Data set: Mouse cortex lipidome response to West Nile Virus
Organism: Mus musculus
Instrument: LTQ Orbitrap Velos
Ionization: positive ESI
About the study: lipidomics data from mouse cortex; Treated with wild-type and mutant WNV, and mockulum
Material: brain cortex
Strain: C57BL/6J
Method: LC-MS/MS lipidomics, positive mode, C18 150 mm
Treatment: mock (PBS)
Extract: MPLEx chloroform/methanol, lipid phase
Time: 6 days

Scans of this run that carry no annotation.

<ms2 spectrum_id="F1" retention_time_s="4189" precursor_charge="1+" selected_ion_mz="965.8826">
<mz_array>965.8850 937.4515 947.9575 878.2190 946.9559 656.6364 657.2782 291.2457 907.8875 948.8771 930.3157 936.4062 637.5801 541.5752 347.3904 524.4231 655.5778 882.8838 875.8466 855.0385 450.4354 839.0089 636.5352 924.2570 639.7997 555.4771 715.2896 811.7969 876.9037 641.6515 598.3741 902.8293 659.6660 938.3114 922.9674 348.4323</mz_array>
<intensity_array>1000 55 52 43 30 17 16 15 15 14 13 13 13 11 11 11 10 10 10 10 10 9 9 9 9 9 9 9 8 8 8 8 7 7 7 7</intensity_array>
</ms2>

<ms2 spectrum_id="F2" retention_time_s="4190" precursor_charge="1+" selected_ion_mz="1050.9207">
<mz_array>888.9941 870.9658 1032.9573 650.7327 622.6115 1034.0781 264.2749 632.7042 991.8665 873.0549 265.1758 725.7115 991.0707 992.9994 666.3655 887.9374 766.9290 683.7672 1016.0809 963.6779 796.5273 869.8652 909.6409 915.9518 805.6929 540.5435 606.8047 869.2339 867.8850 690.5453 651.8234 783.2043 1007.2971 616.3992 848.0410 630.8617</mz_array>
<intensity_array>1000 987 850 531 377 306 306 276 263 248 219 209 185 163 135 124 116 115 98 95 89 86 82 81 79 78 77 76 74 71 71 70 66 64 63 62</intensity_array>
</ms2>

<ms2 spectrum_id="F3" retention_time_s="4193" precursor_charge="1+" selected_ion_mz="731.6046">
<mz_array>713.8118 712.8971 702.9923 391.2239 461.3348 593.6286 715.1022 685.7515 379.4123 672.8555 652.5463 548.4454 291.1407 520.6136 701.8535 709.1440 314.2463 307.2839 226.1529 667.7852 195.1640 632.8837 579.0962 698.5542 375.4212 563.5916 550.8496 394.4345 282.2161 320.3450 391.8333 491.9319 725.0632 183.9369 279.2235 589.9386</mz_array>
<intensity_array>1000 982 465 403 379 282 260 226 225 218 204 195 188 184 179 179 164 162 161 146 145 131 125 122 107 98 96 90 86 86 77 76 74 71 69 68</intensity_array>
</ms2>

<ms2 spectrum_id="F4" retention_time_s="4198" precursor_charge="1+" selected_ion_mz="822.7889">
<mz_array>550.4867 184.0724 525.4888 482.9389 95.0852 166.9047 375.1026 315.3613 381.1031 212.1450 549.4763 165.0039 386.9370 345.0336 473.0078 111.0638 638.3369 90.9158 228.2086 634.8612 584.3416 198.8528 120.0692 215.9268 461.1164</mz_array>
<intensity_array>1000 899 881 715 628 626 619 611 610 599 599 593 591 590 589 571 564 552 546 540 528 526 524 516 499</intensity_array>
</ms2>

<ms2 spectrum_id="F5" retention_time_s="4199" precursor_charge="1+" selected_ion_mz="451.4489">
<mz_array>397.3779 377.3526 398.2733 359.3825 379.3635 361.3986 209.2370 289.3615</mz_array>
<intensity_array>1000 178 67 49 39 37 24 24</intensity_array>
</ms2>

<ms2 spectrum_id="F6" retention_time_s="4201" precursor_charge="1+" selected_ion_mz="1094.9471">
<mz_array>1094.9377 1077.0115 1034.7195 1037.1324 1077.7958 961.9017 1038.0250 919.8292 712.3849 1035.8851 1033.1665 640.6229 756.3165 995.0657 824.3239 1058.9609 1007.2655 555.4225 649.3988 782.4886 993.2705 653.5011 1060.0748 467.2111 953.0487 765.6160 1052.4210 493.4355 1048.9664 997.0377 1021.9637 670.6870 724.5656 750.7034 708.9454 908.8544</mz_array>
<intensity_array>1000 409 108 92 69 69 68 67 44 41 41 40 40 39 37 37 35 34 34 32 31 30 30 29 28 28 28 28 27 27 25 24 23 23 23 22</intensity_array>
</ms2>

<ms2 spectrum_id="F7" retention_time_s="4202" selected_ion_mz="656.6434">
<mz_array>481.4759 480.5156 639.5168 213.1546 214.0887 479.4905 452.4105 439.3705 453.5131 638.5247 227.2901 394.4506 242.2175 495.4082 241.2264 215.1200 485.1891 228.2860 342.3400 598.4350 369.3409 451.5245 392.4820 482.4570 163.0025 596.5686 243.3032 297.2004 621.5884 372.3543 201.1067 649.0037 537.8267 556.4417</mz_array>
<intensity_array>1000 540 447 213 191 161 143 119 113 101 100 66 60 58 55 52 47 46 39 39 37 29 27 26 26 25 25 25 24 23 21 21 21 20</intensity_array>
</ms2>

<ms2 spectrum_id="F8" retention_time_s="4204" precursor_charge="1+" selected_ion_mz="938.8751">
<mz_array>507.5100 479.4818 143.1062 283.2605 241.2147 269.2453 227.2016 171.1372 185.1522 451.4494 157.1220 90.1154 239.1651 423.8751 439.4878 447.9876 188.0823 209.7676 573.6677 285.2053 343.2067 235.7570 132.8792 448.3448 197.2188 121.0092 178.8993 90.9590 177.8327</mz_array>
<intensity_array>1000 546 425 423 347 340 335 312 297 254 254 233 222 219 217 213 212 209 200 198 188 184 182 180 179 177 176 174 171</intensity_array>
</ms2>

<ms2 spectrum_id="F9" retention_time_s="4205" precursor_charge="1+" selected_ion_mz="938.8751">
<mz_array>921.1932 631.6989 920.1129 921.9653 291.2160 880.1329 655.5730 684.6370 878.9966 852.2640 837.4261 283.0582 756.8671 911.5551 657.4828 858.9291 896.8905 755.3929 746.2953 856.5697 658.3831 910.8544 635.5681 588.4321 906.5686 648.4757 819.8254 902.9795 515.6120 654.5525 600.4984 800.7660 880.9570 866.8466 629.7385 675.9031</mz_array>
<intensity_array>1000 877 535 451 379 270 248 218 206 199 175 170 168 165 154 148 138 138 136 134 132 130 122 118 108 104 104 102 102 97 92 87 85 84 84 81</intensity_array>
</ms2>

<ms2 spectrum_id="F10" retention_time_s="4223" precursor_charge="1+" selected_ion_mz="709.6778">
<mz_array>664.4812 709.6716 691.6106 692.5609 663.7745 693.3420 665.4862 649.6584 673.8369 650.5740 264.2650 457.5226 478.9009 530.6543 672.3690 675.6145 465.4241 612.5488 701.6444 280.2810 651.4336 611.4576 466.5286 624.3914 279.2916 480.4058 679.8584 635.7240 561.6687 535.4112</mz_array>
<intensity_array>1000 580 239 197 112 77 67 53 40 35 33 32 31 30 29 28 28 27 25 25 23 23 23 23 22 22 21 21 21 21</intensity_array>
</ms2>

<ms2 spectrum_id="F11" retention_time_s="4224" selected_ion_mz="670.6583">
<mz_array>453.4911 653.6405 481.5634 256.2105 652.6241 452.5396 255.2255 480.5731 425.4897 284.2423 438.4972 573.6069 424.3314 408.4947 385.3210 227.2168 270.2500 257.2944 242.2229 612.6372 611.4729 466.4989 495.4748 451.5107 634.5943 423.3934 228.1762 597.2319 303.2992 642.6324 654.7104 548.4232 624.8188 551.5865 621.8698 312.3772</mz_array>
<intensity_array>1000 473 437 435 394 353 300 226 214 185 180 172 155 127 124 120 118 115 110 109 104 104 101 92 88 86 77 74 72 67 60 59 58 55 50 49</intensity_array>
</ms2>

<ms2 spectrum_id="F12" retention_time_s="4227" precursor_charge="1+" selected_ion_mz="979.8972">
<mz_array>675.6316 694.4918 651.5663 650.5103 695.5468 674.6267 649.5302 647.5886 697.6443 961.9633 960.9983 693.5941 671.5868 921.9982 652.3962 648.7402 673.4745 676.5658 723.8121 919.6787 962.8789 698.6146 697.0428 628.6349 629.8983 351.2971 621.5354 776.8505 934.9526 353.1909 952.0511 669.8583 733.3967 613.5593 604.7484 579.5811</mz_array>
<intensity_array>1000 982 898 847 818 588 498 484 414 326 254 244 230 225 223 197 173 144 140 127 106 94 91 90 85 74 73 71 70 70 67 66 66 56 54 53</intensity_array>
</ms2>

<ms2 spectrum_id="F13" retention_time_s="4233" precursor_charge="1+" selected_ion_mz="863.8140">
<mz_array>846.8534 553.5402 624.8337 678.4033 327.2652 668.8804 611.2704 655.9548 344.1161 526.6028 845.8077 773.7582 570.6904 807.5668 533.5370</mz_array>
<intensity_array>1000 572 431 405 333 317 279 273 259 251 239 225 216 141 131</intensity_array>
</ms2>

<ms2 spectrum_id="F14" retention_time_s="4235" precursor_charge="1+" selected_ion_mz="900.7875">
<mz_array>883.8162 578.5673 579.5668 577.5714 627.5681 601.5260 626.5731 600.5401 883.0417 865.7914 288.2037 287.2183 599.5991 625.5690 269.1847 314.2470 313.3011 553.5348</mz_array>
<intensity_array>1000 968 931 293 175 144 135 109 102 72 48 45 43 36 26 24 23 23</intensity_array>
</ms2>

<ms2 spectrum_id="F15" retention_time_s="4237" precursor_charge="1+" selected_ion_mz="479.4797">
<mz_array>425.4633 405.4259 426.4690 461.3876 389.3514 387.4460 251.2719</mz_array>
<intensity_array>1000 144 137 64 41 40 24</intensity_array>
</ms2>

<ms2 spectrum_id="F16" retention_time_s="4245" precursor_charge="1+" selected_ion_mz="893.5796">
<mz_array>519.5912 501.5411 340.0648 876.7369 875.8579 855.9750 874.8104 403.3151 808.7549</mz_array>
<intensity_array>1000 699 97 90 60 28 28 22 20</intensity_array>
</ms2>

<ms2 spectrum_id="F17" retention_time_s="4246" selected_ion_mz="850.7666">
<mz_array>577.5086 576.5348 553.5162 552.5288 850.7629 578.5192 551.5594 579.6045 833.8634 550.5425 575.4979 549.5677 832.8649 815.9043 605.6414 604.4355 437.4658 580.4863 314.2170</mz_array>
<intensity_array>1000 799 679 525 524 427 417 347 323 272 218 110 35 34 34 29 24 24 24</intensity_array>
</ms2>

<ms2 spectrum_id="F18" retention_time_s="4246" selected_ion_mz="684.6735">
<mz_array>355.0688 359.0281 429.0879 341.0165 221.0831 422.4695 225.0429 149.0450 239.0949 467.4102 285.0086 299.0600 281.0510 430.0882 298.2819 439.3787 109.1010 356.0691 269.2477 475.0013 400.9841 452.4585 95.0861 425.4223 489.0531 424.4170 222.0833 93.8722 335.7663 492.6743 671.4312</mz_array>
<intensity_array>1000 849 771 692 464 240 237 220 209 205 165 164 158 132 127 122 109 109 86 85 84 82 80 79 73 70 62 58 58 57 55</intensity_array>
</ms2>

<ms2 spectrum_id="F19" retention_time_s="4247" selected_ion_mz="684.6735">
<mz_array>424.3770 684.6651 453.4746 425.3467 452.4502 430.1710 298.2905 667.6792 297.2308 270.1711 429.0862 666.6686 269.2463 423.4508 439.4409 299.2848 411.4391 438.4440 451.4555 396.4643 397.3834 410.4263 668.7680 467.5199 368.3034 356.1290 284.2923 326.2322 355.2468 271.2072 312.2645 341.0695 340.2839 311.2112 327.3243 342.0795</mz_array>
<intensity_array>1000 754 733 710 630 542 541 462 426 347 347 306 305 253 251 246 226 184 184 179 174 174 159 149 148 146 142 141 140 138 136 126 120 118 104 101</intensity_array>
</ms2>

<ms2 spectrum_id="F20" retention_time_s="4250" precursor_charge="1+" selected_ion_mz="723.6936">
<mz_array>364.2828 681.5200 625.5856 706.6562 626.5150 599.6404 705.7544 361.3024 600.5546 555.4331 688.8502 583.8472 284.8634 707.5940 515.4294 636.4832 601.4976 695.6362 678.8035 665.1289 664.3009 715.6150 671.8566 668.6323 473.6708 604.6241 255.1903 613.3176 309.2096 443.4635 279.1399 691.5984 650.5035 552.3621 481.6742 566.2919</mz_array>
<intensity_array>1000 868 819 585 460 412 326 302 145 142 84 79 78 71 70 70 69 66 66 65 64 63 62 55 55 54 54 54 51 51 51 51 50 49 48 47</intensity_array>
</ms2>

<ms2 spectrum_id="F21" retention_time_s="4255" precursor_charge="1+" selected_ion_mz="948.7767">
<mz_array>931.9674 627.6478 931.0280 912.9884 603.6723 763.6260 697.3096 521.5208 507.3954 423.5168 892.9137 297.1442 911.0474 921.0494 674.5468 888.8792 904.7410 649.6373 647.9114 489.4690 664.4623 883.6107 652.0255 594.4493 479.3484 774.9879 666.0291 339.2599 695.5259 815.7217 671.5099 889.8734 472.3298 675.6207 876.9966 859.9143</mz_array>
<intensity_array>1000 933 650 401 389 356 304 297 206 200 198 185 176 175 158 157 139 135 132 121 118 116 115 112 109 108 99 96 96 95 95 95 93 92 87 86</intensity_array>
</ms2>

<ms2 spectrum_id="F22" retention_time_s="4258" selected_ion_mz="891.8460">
<mz_array>587.5900 621.5905 639.4191 635.6941 873.8965 673.3691 831.6758 607.5717 553.7050 667.3513 860.5901 861.6519 622.5432 708.3785 341.3467 624.7922 387.1253 608.3340 649.5387 805.8210 821.8101 825.9977 552.5850 613.7566 828.1385 460.4627 640.6567 645.6005 713.0032 530.4424 289.1414 391.2147 509.6230 327.3286 819.9077 426.9558</mz_array>
<intensity_array>1000 595 420 366 341 178 174 172 164 161 156 151 145 145 115 112 111 102 95 95 88 87 87 84 78 68 66 66 64 56 56 56 53 49 48 47</intensity_array>
</ms2>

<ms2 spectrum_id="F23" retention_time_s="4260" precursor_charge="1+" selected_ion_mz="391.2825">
<mz_array>279.0831 148.9647 260.9330 166.9930 113.1414 71.0770 373.2664 374.1907 331.2113 349.2522 253.2021</mz_array>
<intensity_array>1000 982 217 193 187 119 68 67 52 31 29</intensity_array>
</ms2>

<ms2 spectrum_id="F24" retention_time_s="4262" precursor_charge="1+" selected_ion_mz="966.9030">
<mz_array>949.0818 710.5101 879.0608 948.1378 685.5497 949.9221 658.5027 906.6725 686.5704 879.8073 709.4585 950.6989 909.9172 922.2943 735.6371 782.6707 905.7815 659.4843 818.8479 939.7452 820.0428 763.7373 855.2500 836.9072 664.5282 683.4976 663.2682 657.5058 772.4669 416.3185 704.4203 840.0557 757.9114 931.0137 679.6422 942.3979</mz_array>
<intensity_array>1000 666 563 374 213 205 201 201 198 162 162 159 157 157 149 149 147 145 132 129 126 118 114 113 108 107 106 103 98 89 84 78 77 77 76 74</intensity_array>
</ms2>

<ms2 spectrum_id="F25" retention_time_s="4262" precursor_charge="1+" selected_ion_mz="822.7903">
<mz_array>549.4844 551.5049 184.0726 90.8625 310.1037 155.9492 193.7790 480.6983 804.4770 244.9900 204.1337 150.9580 216.0949</mz_array>
<intensity_array>1000 679 507 265 256 253 244 243 232 229 226 223 208</intensity_array>
</ms2>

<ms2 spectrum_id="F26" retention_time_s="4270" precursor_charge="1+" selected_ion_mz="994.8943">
<mz_array>581.5582 976.9624 553.4562 451.4611 479.4626 847.9192 423.3743 931.9717 465.5042 861.8296 805.7792 975.9865 833.7740 609.6007 819.7360 735.7838 934.9719 749.6587 679.6488 875.8588 567.4821 777.6647 763.7103 889.8577 595.5796 395.3700 637.6869 791.7643 665.6288 311.2844 977.9569 936.0145 367.2626 920.9617 693.6675 535.5618</mz_array>
<intensity_array>1000 824 797 780 749 535 486 447 391 356 344 344 342 334 333 303 301 298 281 279 253 252 243 234 187 186 176 168 159 153 151 141 140 130 130 121</intensity_array>
</ms2>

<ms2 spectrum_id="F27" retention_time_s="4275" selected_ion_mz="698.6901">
<mz_array>453.4162 452.4967 425.4909 424.4012 284.2756 312.2649 283.1888 681.6320 438.4646 311.2990 439.4112 451.4668 313.3299 481.4698 298.2176 340.2179 285.2603 467.4824 680.5575 600.5865 466.5539 297.3212 396.3995 601.6238 397.4823 326.2071 299.2653 256.1895 255.2554 382.4026 682.7619 341.4049 479.4862 325.3748 369.4286 270.1319</mz_array>
<intensity_array>1000 931 710 671 601 593 550 515 402 394 341 320 314 247 216 194 180 173 164 159 152 148 129 126 109 107 98 96 96 92 92 90 80 80 79 79</intensity_array>
</ms2>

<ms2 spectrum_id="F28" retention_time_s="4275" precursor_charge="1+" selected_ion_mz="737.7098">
<mz_array>184.0730 185.0768 186.0771 229.0007 493.7202 607.9130 129.8768 377.3409 431.0434 241.8308 106.8491 299.9767 218.0623 134.8453</mz_array>
<intensity_array>1000 301 231 41 36 33 33 32 32 31 30 28 28 27</intensity_array>
</ms2>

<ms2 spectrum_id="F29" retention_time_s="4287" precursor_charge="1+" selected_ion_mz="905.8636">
<mz_array>601.5516 621.5150 649.5096 622.5051 650.5015 602.5355 579.5961 599.5280 327.2054 313.3621 627.6349 888.0836 606.7267 605.6758 341.3112</mz_array>
<intensity_array>1000 921 834 234 210 143 102 44 41 29 29 28 27 26 24</intensity_array>
</ms2>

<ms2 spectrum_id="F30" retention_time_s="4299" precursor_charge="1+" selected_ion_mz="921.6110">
<mz_array>547.5433 529.5441 904.6779 340.0679 903.6191 836.8049 473.5334 431.3099 546.5219 591.3916 551.4435 857.9313 333.2633 862.8181 305.3772</mz_array>
<intensity_array>1000 736 162 138 72 57 41 37 31 30 26 22 22 21 21</intensity_array>
</ms2>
